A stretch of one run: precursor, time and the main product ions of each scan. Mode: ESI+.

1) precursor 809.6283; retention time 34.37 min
245.812 / 0.06
247.783 / 0.07
257.003 / 0.06
257.036 / 0.06
257.061 / 0.07
257.132 / 0.07
257.187 / 0.08
257.211 / 0.07
274.077 / 0.06
284.067 / 0.22
303.204 / 0.06
329.240 / 0.06
329.258 / 0.08
354.941 / 0.06
389.787 / 0.16
389.826 / 0.08
418.743 / 0.08
433.319 / 0.05
448.152 / 0.08
456.147 / 0.07
472.718 / 0.09
504.587 / 0.06
505.392 / 0.07
527.371 / 1.00
528.374 / 0.28
564.975 / 0.06
603.534 / 0.13
625.516 / 0.31
626.520 / 0.10
645.342 / 0.11
648.974 / 0.06
672.119 / 0.07
710.932 / 0.07
743.131 / 0.07
760.717 / 0.07
775.627 / 0.06

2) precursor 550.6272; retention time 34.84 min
152.194 / 0.04
159.847 / 0.04
173.869 / 0.04
199.196 / 0.05
202.187 / 0.08
211.154 / 0.04
252.106 / 0.04
257.010 / 0.05
257.034 / 0.05
257.073 / 0.05
257.127 / 0.05
257.187 / 0.04
278.340 / 0.04
284.065 / 0.15
298.346 / 1.00
299.350 / 0.16
329.282 / 0.07
342.032 / 0.04
389.830 / 0.10
406.296 / 0.04
418.714 / 0.05
448.193 / 0.10
472.692 / 0.07
537.816 / 0.04

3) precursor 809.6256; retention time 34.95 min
252.105 / 0.06
256.972 / 0.06
257.071 / 0.06
257.106 / 0.05
257.136 / 0.07
284.065 / 0.21
310.158 / 0.05
329.279 / 0.08
371.767 / 0.06
389.805 / 0.12
389.835 / 0.11
436.362 / 0.05
443.404 / 0.05
448.183 / 0.09
472.710 / 0.07
502.120 / 0.05
504.857 / 0.05
527.370 / 1.00
528.373 / 0.21
625.516 / 0.28
626.521 / 0.16
626.607 / 0.05
645.384 / 0.13
707.620 / 0.06
716.086 / 0.08
733.582 / 0.07
753.850 / 0.05

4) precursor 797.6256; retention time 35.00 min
250.045 / 0.05
256.988 / 0.06
257.061 / 0.06
257.078 / 0.08
274.992 / 0.05
284.066 / 0.22
298.828 / 0.05
299.368 / 0.06
329.265 / 0.06
335.236 / 0.07
389.805 / 0.11
389.854 / 0.09
406.065 / 0.06
418.756 / 0.09
446.277 / 0.06
448.166 / 0.09
472.736 / 0.07
515.370 / 1.00
516.375 / 0.24
518.233 / 0.06
526.475 / 0.06
603.538 / 0.07
625.515 / 0.42
626.520 / 0.15
645.358 / 0.12
740.912 / 0.06

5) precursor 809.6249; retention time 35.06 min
252.095 / 0.04
257.010 / 0.07
257.084 / 0.06
257.142 / 0.05
257.146 / 0.05
275.230 / 0.05
284.066 / 0.18
291.130 / 0.05
315.192 / 0.04
329.271 / 0.06
364.263 / 0.05
389.822 / 0.12
429.846 / 0.05
448.174 / 0.08
470.000 / 0.05
472.724 / 0.07
527.370 / 1.00
528.375 / 0.24
600.244 / 0.05
616.321 / 0.04
617.430 / 0.05
625.515 / 0.31
626.522 / 0.10
632.134 / 0.05
645.366 / 0.07
719.687 / 0.05
732.326 / 0.04
734.092 / 0.05
751.008 / 0.05

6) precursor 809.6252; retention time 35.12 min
248.803 / 0.05
257.042 / 0.05
257.059 / 0.06
284.066 / 0.18
326.971 / 0.05
351.157 / 0.05
389.797 / 0.14
418.721 / 0.05
425.521 / 0.05
448.193 / 0.07
472.696 / 0.08
486.940 / 0.04
503.024 / 0.05
527.370 / 1.00
527.894 / 0.05
528.375 / 0.30
533.468 / 0.04
573.241 / 0.04
602.506 / 0.05
603.532 / 0.09
625.517 / 0.36
626.518 / 0.11
645.395 / 0.10
650.329 / 0.05
756.973 / 0.05
804.161 / 0.05

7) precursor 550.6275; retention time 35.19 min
173.165 / 0.04
199.186 / 0.06
202.081 / 0.04
202.183 / 0.07
206.124 / 0.03
245.968 / 0.03
256.961 / 0.04
257.085 / 0.04
284.066 / 0.11
298.347 / 1.00
299.350 / 0.18
329.267 / 0.05
389.811 / 0.09
452.452 / 0.03
458.108 / 0.04
472.713 / 0.04
484.102 / 0.04
493.328 / 0.03
543.685 / 0.04

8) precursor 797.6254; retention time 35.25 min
208.978 / 0.05
213.769 / 0.04
240.744 / 0.04
256.984 / 0.03
257.093 / 0.05
257.154 / 0.04
284.066 / 0.16
329.267 / 0.06
350.423 / 0.04
351.153 / 0.04
351.679 / 0.04
372.325 / 0.04
389.818 / 0.08
397.256 / 0.04
403.133 / 0.04
426.884 / 0.04
441.866 / 0.04
444.737 / 0.04
459.828 / 0.04
472.711 / 0.06
515.371 / 1.00
516.375 / 0.32
537.743 / 0.04
537.834 / 0.05
541.388 / 0.05
545.683 / 0.04
575.544 / 0.03
575.556 / 0.03
586.184 / 0.05
603.532 / 0.07
620.500 / 0.04
625.515 / 0.37
626.519 / 0.14
645.365 / 0.09
673.089 / 0.05
793.211 / 0.04

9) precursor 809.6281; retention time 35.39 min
243.933 / 0.04
250.029 / 0.04
257.031 / 0.04
257.076 / 0.05
257.112 / 0.06
284.066 / 0.15
314.295 / 0.05
317.318 / 0.04
364.242 / 0.04
368.155 / 0.04
375.104 / 0.05
389.826 / 0.11
418.731 / 0.04
448.214 / 0.08
448.352 / 0.04
463.409 / 0.04
523.353 / 0.06
527.370 / 1.00
528.373 / 0.30
603.535 / 0.07
625.518 / 0.34
626.518 / 0.15
645.425 / 0.08
680.555 / 0.04
697.249 / 0.05
732.929 / 0.04
743.103 / 0.04
784.466 / 0.04
788.958 / 0.04

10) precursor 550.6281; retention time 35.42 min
158.804 / 0.04
161.902 / 0.04
199.200 / 0.05
202.180 / 0.11
252.111 / 0.06
257.040 / 0.05
257.122 / 0.06
265.265 / 0.04
284.066 / 0.13
298.347 / 1.00
299.351 / 0.21
321.120 / 0.05
329.291 / 0.06
369.818 / 0.04
389.833 / 0.14
398.073 / 0.05
405.343 / 0.04
418.748 / 0.06
420.688 / 0.05
441.949 / 0.05
472.727 / 0.07
487.367 / 0.04
536.037 / 0.06
545.732 / 0.05

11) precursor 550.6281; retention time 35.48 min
192.050 / 0.05
202.185 / 0.12
227.754 / 0.05
246.807 / 0.05
250.063 / 0.07
252.121 / 0.08
256.822 / 0.05
256.900 / 0.05
256.978 / 0.07
257.010 / 0.04
257.116 / 0.09
284.066 / 0.15
298.347 / 1.00
299.351 / 0.15
318.271 / 0.05
329.300 / 0.09
340.793 / 0.05
344.759 / 0.05
389.820 / 0.14
418.789 / 0.06
421.803 / 0.06
448.215 / 0.10
454.000 / 0.05
456.117 / 0.05
460.042 / 0.04
472.773 / 0.07
532.463 / 0.04
537.911 / 0.06
540.454 / 0.05
545.943 / 0.06

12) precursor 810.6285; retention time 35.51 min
246.279 / 0.04
252.144 / 0.03
254.752 / 0.03
257.048 / 0.04
257.090 / 0.07
257.118 / 0.04
284.066 / 0.14
312.032 / 0.04
329.310 / 0.06
373.914 / 0.04
389.845 / 0.09
418.744 / 0.04
448.230 / 0.05
468.760 / 0.05
472.724 / 0.05
507.070 / 0.04
509.164 / 0.04
527.371 / 1.00
528.374 / 0.31
529.295 / 0.04
542.776 / 0.03
569.860 / 0.04
572.289 / 0.05
586.194 / 0.04
603.533 / 0.11
625.517 / 0.33
626.518 / 0.13
642.232 / 0.04
645.450 / 0.09
717.067 / 0.04
743.804 / 0.04
756.363 / 0.04
784.470 / 0.05
808.740 / 0.07

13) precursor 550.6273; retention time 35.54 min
143.906 / 0.07
159.123 / 0.04
199.210 / 0.06
202.185 / 0.11
256.939 / 0.05
256.986 / 0.05
257.022 / 0.10
257.053 / 0.08
257.306 / 0.05
263.841 / 0.05
272.023 / 0.05
284.066 / 0.21
284.352 / 0.06
296.332 / 0.07
298.347 / 1.00
299.352 / 0.10
324.141 / 0.05
348.762 / 0.05
381.314 / 0.05
389.825 / 0.12
389.880 / 0.05
418.195 / 0.05
418.773 / 0.06
448.223 / 0.07
472.751 / 0.07
537.886 / 0.07
538.664 / 0.05

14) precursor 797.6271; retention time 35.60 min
207.821 / 0.05
214.945 / 0.05
252.126 / 0.06
256.863 / 0.06
256.979 / 0.06
257.012 / 0.07
257.038 / 0.07
257.172 / 0.06
284.068 / 0.20
329.305 / 0.10
338.045 / 0.05
361.913 / 0.05
389.837 / 0.10
389.880 / 0.07
416.449 / 0.06
418.779 / 0.06
448.225 / 0.09
453.241 / 0.06
472.761 / 0.11
484.585 / 0.06
493.185 / 0.05
493.388 / 0.07
503.691 / 0.06
504.724 / 0.06
513.879 / 0.05
515.371 / 1.00
516.375 / 0.22
538.182 / 0.06
575.491 / 0.05
585.729 / 0.05
586.207 / 0.07
603.545 / 0.08
625.517 / 0.33
626.523 / 0.10
645.441 / 0.12
680.324 / 0.05

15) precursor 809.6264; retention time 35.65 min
228.270 / 0.03
228.774 / 0.04
243.961 / 0.03
250.044 / 0.04
252.120 / 0.05
257.010 / 0.03
257.028 / 0.05
257.038 / 0.04
257.113 / 0.03
268.142 / 0.04
268.733 / 0.03
284.067 / 0.12
343.129 / 0.04
382.263 / 0.03
389.808 / 0.03
389.846 / 0.08
396.296 / 0.03
398.756 / 0.03
418.756 / 0.05
468.248 / 0.04
472.738 / 0.06
526.850 / 0.04
527.371 / 1.00
528.375 / 0.23
585.482 / 0.04
603.537 / 0.06
625.517 / 0.29
626.518 / 0.08
645.424 / 0.08
667.551 / 0.03
755.230 / 0.04

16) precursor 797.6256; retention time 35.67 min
207.091 / 0.06
224.942 / 0.05
252.114 / 0.07
253.120 / 0.05
256.970 / 0.05
256.982 / 0.04
257.005 / 0.05
262.082 / 0.05
262.789 / 0.05
283.294 / 0.05
283.971 / 0.05
284.066 / 0.21
296.686 / 0.04
299.774 / 0.05
323.669 / 0.04
389.845 / 0.11
418.774 / 0.06
448.205 / 0.08
485.035 / 0.05
503.235 / 0.05
512.234 / 0.05
515.371 / 1.00
516.375 / 0.24
560.096 / 0.05
581.830 / 0.05
590.599 / 0.05
625.518 / 0.38
626.520 / 0.12
645.408 / 0.12
649.928 / 0.06
672.906 / 0.05

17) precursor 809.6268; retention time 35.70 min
211.927 / 0.03
256.834 / 0.04
256.935 / 0.04
257.048 / 0.04
257.200 / 0.04
270.000 / 0.03
284.066 / 0.12
287.786 / 0.03
319.780 / 0.03
351.291 / 0.04
365.707 / 0.04
374.834 / 0.04
374.917 / 0.03
389.810 / 0.04
389.848 / 0.11
389.886 / 0.04
418.762 / 0.04
447.887 / 0.03
448.212 / 0.06
465.959 / 0.04
472.745 / 0.05
476.261 / 0.04
527.371 / 1.00
528.375 / 0.25
537.878 / 0.04
603.535 / 0.05
625.517 / 0.31
626.519 / 0.07
645.426 / 0.09
663.797 / 0.04
768.762 / 0.04

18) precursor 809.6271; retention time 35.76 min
211.001 / 0.04
217.070 / 0.03
220.033 / 0.04
235.078 / 0.04
250.036 / 0.04
257.049 / 0.06
257.112 / 0.04
257.124 / 0.05
284.066 / 0.12
288.041 / 0.04
296.872 / 0.04
319.785 / 0.03
319.893 / 0.04
329.277 / 0.06
331.403 / 0.04
336.777 / 0.03
356.015 / 0.04
389.841 / 0.09
393.717 / 0.04
437.753 / 0.04
437.775 / 0.04
448.184 / 0.07
456.209 / 0.04
468.774 / 0.08
472.725 / 0.04
486.069 / 0.04
497.051 / 0.04
527.371 / 1.00
528.375 / 0.27
552.054 / 0.05
603.535 / 0.10
625.517 / 0.31
626.518 / 0.10
645.380 / 0.09
713.828 / 0.04
730.348 / 0.04

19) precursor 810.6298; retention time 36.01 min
230.243 / 0.04
253.272 / 0.03
257.068 / 0.03
257.075 / 0.03
257.213 / 0.04
276.280 / 0.03
284.066 / 0.11
310.332 / 0.03
329.298 / 0.04
335.224 / 0.04
364.665 / 0.03
368.369 / 0.03
389.779 / 0.04
389.834 / 0.07
389.860 / 0.04
412.107 / 0.04
413.659 / 0.03
418.740 / 0.06
448.212 / 0.06
472.717 / 0.04
527.371 / 1.00
528.374 / 0.30
529.383 / 0.04
594.491 / 0.03
603.537 / 0.09
603.973 / 0.03
604.549 / 0.04
625.519 / 0.30
625.910 / 0.03
626.518 / 0.12
645.418 / 0.08
690.783 / 0.04
716.755 / 0.03
774.115 / 0.03

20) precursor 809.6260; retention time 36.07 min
221.786 / 0.03
252.105 / 0.04
252.110 / 0.03
256.994 / 0.03
257.050 / 0.04
257.173 / 0.03
262.245 / 0.03
276.880 / 0.03
284.067 / 0.11
306.191 / 0.04
317.884 / 0.03
327.280 / 0.03
329.288 / 0.05
335.208 / 0.03
335.809 / 0.03
347.693 / 0.03
389.269 / 0.03
389.824 / 0.08
399.104 / 0.03
426.494 / 0.03
448.198 / 0.05
477.339 / 0.04
527.372 / 1.00
528.375 / 0.31
529.380 / 0.03
537.821 / 0.04
603.536 / 0.10
625.518 / 0.29
626.522 / 0.10
627.359 / 0.03
639.367 / 0.03
645.402 / 0.07
759.194 / 0.03
768.465 / 0.03

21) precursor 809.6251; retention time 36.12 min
210.781 / 0.03
236.288 / 0.04
256.904 / 0.04
259.895 / 0.03
284.067 / 0.12
311.896 / 0.03
329.297 / 0.04
389.808 / 0.09
418.729 / 0.07
448.205 / 0.06
467.504 / 0.03
527.371 / 1.00
528.375 / 0.37
529.376 / 0.05
538.716 / 0.05
570.484 / 0.03
603.534 / 0.09
604.543 / 0.05
608.697 / 0.04
617.404 / 0.05
625.518 / 0.37
626.519 / 0.12
645.408 / 0.08
734.627 / 0.04

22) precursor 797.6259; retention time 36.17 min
228.779 / 0.05
252.094 / 0.05
252.107 / 0.08
257.066 / 0.08
257.103 / 0.05
257.117 / 0.04
257.143 / 0.06
258.910 / 0.06
284.067 / 0.19
299.070 / 0.05
319.197 / 0.05
329.283 / 0.08
335.236 / 0.06
389.859 / 0.16
416.109 / 0.05
418.758 / 0.10
448.193 / 0.10
463.728 / 0.05
472.737 / 0.09
491.913 / 0.05
506.516 / 0.07
515.372 / 1.00
516.374 / 0.27
579.399 / 0.05
590.922 / 0.05
603.534 / 0.13
625.518 / 0.43
626.521 / 0.13
635.843 / 0.05
645.396 / 0.14
690.616 / 0.06
785.193 / 0.04

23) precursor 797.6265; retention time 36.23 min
223.925 / 0.04
224.995 / 0.04
228.778 / 0.05
237.891 / 0.04
252.079 / 0.05
253.823 / 0.04
256.937 / 0.06
256.980 / 0.05
257.058 / 0.06
257.085 / 0.07
257.195 / 0.05
261.182 / 0.05
266.130 / 0.05
284.066 / 0.15
284.164 / 0.05
372.052 / 0.05
389.824 / 0.13
417.236 / 0.04
440.146 / 0.04
448.138 / 0.09
471.160 / 0.05
515.371 / 1.00
516.376 / 0.25
538.481 / 0.06
571.672 / 0.05
603.542 / 0.07
604.546 / 0.06
617.455 / 0.07
625.517 / 0.40
626.521 / 0.08
645.318 / 0.07
668.840 / 0.05
711.505 / 0.05
716.100 / 0.05
765.635 / 0.06

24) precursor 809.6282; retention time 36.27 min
252.078 / 0.05
256.933 / 0.04
256.941 / 0.03
257.076 / 0.04
281.314 / 0.03
284.066 / 0.11
289.990 / 0.03
344.420 / 0.04
387.062 / 0.04
389.799 / 0.05
389.827 / 0.08
418.744 / 0.04
448.153 / 0.05
472.721 / 0.04
509.101 / 0.04
527.371 / 1.00
528.376 / 0.31
603.536 / 0.07
625.517 / 0.33
626.522 / 0.15
645.340 / 0.06
645.411 / 0.04

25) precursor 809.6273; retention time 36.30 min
225.985 / 0.03
254.266 / 0.03
256.994 / 0.04
257.005 / 0.05
257.031 / 0.04
257.054 / 0.04
257.088 / 0.03
284.066 / 0.10
289.838 / 0.03
296.338 / 0.03
370.193 / 0.03
389.407 / 0.03
389.849 / 0.06
418.716 / 0.03
472.711 / 0.05
527.371 / 1.00
528.375 / 0.22
599.223 / 0.03
603.536 / 0.09
610.505 / 0.03
625.517 / 0.34
626.518 / 0.10
645.370 / 0.08

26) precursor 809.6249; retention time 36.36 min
224.994 / 0.04
252.107 / 0.03
252.118 / 0.04
257.000 / 0.05
257.052 / 0.05
276.178 / 0.03
284.067 / 0.13
329.285 / 0.05
389.825 / 0.10
389.854 / 0.05
406.466 / 0.04
412.016 / 0.04
421.507 / 0.03
433.397 / 0.04
448.195 / 0.07
472.745 / 0.05
483.523 / 0.04
507.020 / 0.03
509.207 / 0.04
509.973 / 0.03
527.371 / 1.00
528.375 / 0.29
537.871 / 0.04
603.535 / 0.07
607.956 / 0.04
617.461 / 0.04
625.518 / 0.36
626.520 / 0.14
645.401 / 0.05
671.433 / 0.04
684.526 / 0.04
707.484 / 0.04
715.750 / 0.04
727.811 / 0.04
786.637 / 0.05
788.904 / 0.04

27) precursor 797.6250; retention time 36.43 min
250.027 / 0.06
251.224 / 0.05
252.102 / 0.06
256.961 / 0.06
257.102 / 0.06
257.216 / 0.04
284.067 / 0.19
301.119 / 0.05
329.276 / 0.06
353.014 / 0.05
389.832 / 0.14
418.729 / 0.06
443.382 / 0.05
448.181 / 0.08
472.706 / 0.09
515.371 / 1.00
516.374 / 0.27
533.340 / 0.05
598.986 / 0.06
603.544 / 0.08
625.516 / 0.43
626.524 / 0.12
645.378 / 0.14
667.434 / 0.05
697.186 / 0.05
733.106 / 0.06
747.544 / 0.06
793.522 / 0.06

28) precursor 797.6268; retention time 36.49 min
256.979 / 0.06
257.086 / 0.08
276.051 / 0.05
276.304 / 0.05
284.067 / 0.20
341.685 / 0.04
370.241 / 0.05
389.838 / 0.12
402.873 / 0.06
418.756 / 0.06
422.669 / 0.05
448.159 / 0.08
466.272 / 0.05
472.736 / 0.08
515.372 / 1.00
516.374 / 0.23
537.865 / 0.07
557.615 / 0.05
603.528 / 0.08
613.493 / 0.04
625.518 / 0.37
626.520 / 0.10
645.351 / 0.09
660.791 / 0.05
785.532 / 0.06

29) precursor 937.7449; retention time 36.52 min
257.080 / 0.05
268.304 / 0.05
284.066 / 0.19
333.206 / 0.09
335.221 / 0.09
335.249 / 0.07
337.236 / 0.15
348.793 / 0.06
349.410 / 0.05
389.839 / 0.12
398.449 / 0.05
417.279 / 0.05
448.159 / 0.09
458.559 / 0.06
462.183 / 0.05
472.751 / 0.06
488.145 / 0.05
488.787 / 0.05
503.884 / 0.06
586.051 / 0.07
639.497 / 0.71
640.500 / 0.29
641.512 / 0.19
645.349 / 0.12
653.475 / 0.52
654.480 / 0.28
655.491 / 1.00
656.494 / 0.29
657.507 / 0.41
658.509 / 0.14
749.526 / 0.05
790.417 / 0.05
808.767 / 0.06
812.142 / 0.05
818.266 / 0.05
928.015 / 0.05

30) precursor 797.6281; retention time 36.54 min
209.906 / 0.05
247.123 / 0.05
257.010 / 0.06
257.019 / 0.06
257.045 / 0.05
257.061 / 0.06
283.869 / 0.05
284.067 / 0.20
309.213 / 0.04
350.182 / 0.06
389.809 / 0.11
389.850 / 0.05
448.157 / 0.09
471.040 / 0.06
472.713 / 0.05
486.764 / 0.06
507.028 / 0.05
515.372 / 1.00
516.376 / 0.26
523.140 / 0.05
592.065 / 0.05
593.306 / 0.05
601.767 / 0.05
603.534 / 0.09
617.415 / 0.06
625.517 / 0.39
626.520 / 0.16
645.351 / 0.13
648.798 / 0.05
654.955 / 0.06
696.081 / 0.05
700.791 / 0.05
707.915 / 0.05
739.967 / 0.06
783.650 / 0.05
791.355 / 0.06

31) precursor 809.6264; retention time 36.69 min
210.099 / 0.03
238.135 / 0.03
252.106 / 0.04
252.123 / 0.03
256.215 / 0.03
256.988 / 0.04
257.016 / 0.03
257.050 / 0.05
257.089 / 0.04
284.067 / 0.12
301.827 / 0.03
329.279 / 0.05
343.019 / 0.03
369.697 / 0.03
389.820 / 0.08
418.751 / 0.04
448.187 / 0.05
472.733 / 0.05
478.516 / 0.03
527.371 / 1.00
528.375 / 0.29
529.380 / 0.05
603.537 / 0.09
619.588 / 0.03
625.517 / 0.40
626.521 / 0.16
627.518 / 0.05
645.392 / 0.06

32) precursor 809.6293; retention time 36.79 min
217.840 / 0.03
219.993 / 0.03
223.001 / 0.03
252.094 / 0.05
257.024 / 0.04
257.041 / 0.03
273.990 / 0.03
284.067 / 0.11
289.205 / 0.03
327.204 / 0.03
329.266 / 0.04
351.093 / 0.03
357.706 / 0.03
389.824 / 0.09
400.663 / 0.03
411.289 / 0.04
418.749 / 0.06
448.166 / 0.08
491.843 / 0.03
527.372 / 1.00
528.376 / 0.25
537.861 / 0.04
581.253 / 0.03
586.197 / 0.04
592.731 / 0.03
603.533 / 0.10
625.518 / 0.30
626.521 / 0.14
631.657 / 0.04
645.357 / 0.09
681.982 / 0.03
773.752 / 0.03
788.827 / 0.04

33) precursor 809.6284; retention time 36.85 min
216.131 / 0.03
228.768 / 0.03
233.745 / 0.04
245.230 / 0.03
252.093 / 0.04
257.050 / 0.03
257.089 / 0.03
257.101 / 0.04
272.979 / 0.03
282.176 / 0.03
284.067 / 0.10
313.349 / 0.03
313.936 / 0.03
319.847 / 0.03
338.760 / 0.03
377.169 / 0.03
389.835 / 0.07
392.901 / 0.03
418.748 / 0.04
448.164 / 0.06
465.907 / 0.03
472.728 / 0.05
516.048 / 0.03
527.372 / 1.00
528.375 / 0.29
603.535 / 0.08
625.518 / 0.36
626.523 / 0.09
642.227 / 0.03
645.352 / 0.07
700.260 / 0.03
735.978 / 0.03

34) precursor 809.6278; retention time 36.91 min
213.092 / 0.03
243.200 / 0.03
252.088 / 0.03
256.989 / 0.06
257.034 / 0.04
257.070 / 0.03
267.889 / 0.03
284.067 / 0.11
322.317 / 0.03
331.228 / 0.04
389.809 / 0.05
389.834 / 0.05
395.849 / 0.03
400.083 / 0.04
423.287 / 0.03
448.160 / 0.04
527.371 / 1.00
528.376 / 0.22
534.339 / 0.04
603.536 / 0.09
625.517 / 0.30
626.521 / 0.09
632.538 / 0.03
645.350 / 0.04
721.153 / 0.03

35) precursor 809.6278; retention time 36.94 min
218.743 / 0.03
254.736 / 0.03
256.974 / 0.04
257.026 / 0.04
257.146 / 0.04
257.180 / 0.03
257.184 / 0.03
284.032 / 0.03
284.067 / 0.12
329.267 / 0.05
335.235 / 0.03
340.814 / 0.03
389.849 / 0.10
389.886 / 0.03
389.896 / 0.03
418.754 / 0.04
448.169 / 0.05
448.738 / 0.04
454.234 / 0.03
527.372 / 1.00
528.375 / 0.31
546.333 / 0.04
557.772 / 0.03
570.463 / 0.03
603.539 / 0.10
608.858 / 0.03
625.518 / 0.33
626.521 / 0.13
645.363 / 0.08
692.640 / 0.03
707.509 / 0.03
749.071 / 0.03
800.556 / 0.03

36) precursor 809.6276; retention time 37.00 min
210.124 / 0.03
212.992 / 0.03
237.153 / 0.03
250.067 / 0.04
252.105 / 0.05
256.791 / 0.04
257.047 / 0.03
257.078 / 0.06
257.205 / 0.03
265.828 / 0.03
282.350 / 0.03
284.066 / 0.11
297.722 / 0.03
318.344 / 0.03
351.788 / 0.03
389.818 / 0.04
389.843 / 0.04
445.811 / 0.03
448.186 / 0.07
467.125 / 0.03
491.976 / 0.03
516.082 / 0.03
517.465 / 0.04
527.372 / 1.00
528.375 / 0.31
537.916 / 0.04
570.350 / 0.03
599.027 / 0.04
603.536 / 0.09
625.518 / 0.33
626.522 / 0.11
645.389 / 0.10
787.964 / 0.03

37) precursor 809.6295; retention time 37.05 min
237.169 / 0.03
250.033 / 0.04
252.103 / 0.04
256.992 / 0.05
257.008 / 0.03
279.993 / 0.04
284.067 / 0.11
329.279 / 0.05
343.044 / 0.04
360.735 / 0.04
367.903 / 0.03
389.835 / 0.10
400.042 / 0.03
407.015 / 0.03
418.745 / 0.04
421.920 / 0.03
471.123 / 0.03
502.659 / 0.04
516.770 / 0.03
527.372 / 1.00
528.375 / 0.26
536.872 / 0.03
582.410 / 0.03
586.255 / 0.03
603.535 / 0.11
625.517 / 0.31
626.522 / 0.11
645.383 / 0.08
788.864 / 0.03

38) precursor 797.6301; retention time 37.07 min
228.776 / 0.08
252.100 / 0.06
257.029 / 0.05
275.956 / 0.05
284.067 / 0.20
335.247 / 0.06
340.153 / 0.05
346.181 / 0.05
389.826 / 0.13
389.871 / 0.06
401.152 / 0.05
404.409 / 0.04
418.764 / 0.06
436.713 / 0.05
472.743 / 0.09
493.237 / 0.06
515.372 / 1.00
516.375 / 0.26
543.565 / 0.05
545.232 / 0.05
588.073 / 0.06
603.537 / 0.09
625.518 / 0.47
626.521 / 0.17
645.371 / 0.14
715.180 / 0.05
716.098 / 0.08
758.157 / 0.05

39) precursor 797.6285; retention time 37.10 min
210.828 / 0.04
219.969 / 0.05
220.273 / 0.04
252.107 / 0.06
257.099 / 0.04
275.049 / 0.05
284.067 / 0.19
311.213 / 0.05
329.286 / 0.09
345.258 / 0.04
359.872 / 0.05
371.389 / 0.05
389.846 / 0.13
405.923 / 0.06
434.112 / 0.05
481.719 / 0.04
488.091 / 0.06
493.386 / 0.07
511.481 / 0.05
515.372 / 1.00
516.376 / 0.23
516.958 / 0.05
524.327 / 0.05
529.240 / 0.05
572.096 / 0.05
605.663 / 0.05
625.518 / 0.30
626.521 / 0.12
643.599 / 0.05
645.396 / 0.12
646.076 / 0.05
785.732 / 0.06

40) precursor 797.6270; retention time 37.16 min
229.865 / 0.04
250.040 / 0.06
252.079 / 0.05
257.002 / 0.05
257.043 / 0.07
257.098 / 0.06
284.067 / 0.15
300.992 / 0.04
335.236 / 0.05
352.159 / 0.05
389.846 / 0.10
389.901 / 0.05
418.752 / 0.08
454.506 / 0.04
472.734 / 0.06
515.372 / 1.00
516.375 / 0.19
537.866 / 0.08
586.062 / 0.05
604.412 / 0.04
609.105 / 0.05
625.519 / 0.35
626.521 / 0.09
645.331 / 0.10
678.866 / 0.05
717.058 / 0.05
740.845 / 0.05
754.057 / 0.05
756.612 / 0.05
788.927 / 0.06

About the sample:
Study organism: Actinobacteria
Preparation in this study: Bacterial isolates cultured, extracted, and analysed by LC-MS on a Thermo Exactive mass spectrometer with Dionex UltiMate 3000 U-HPLC.
Study: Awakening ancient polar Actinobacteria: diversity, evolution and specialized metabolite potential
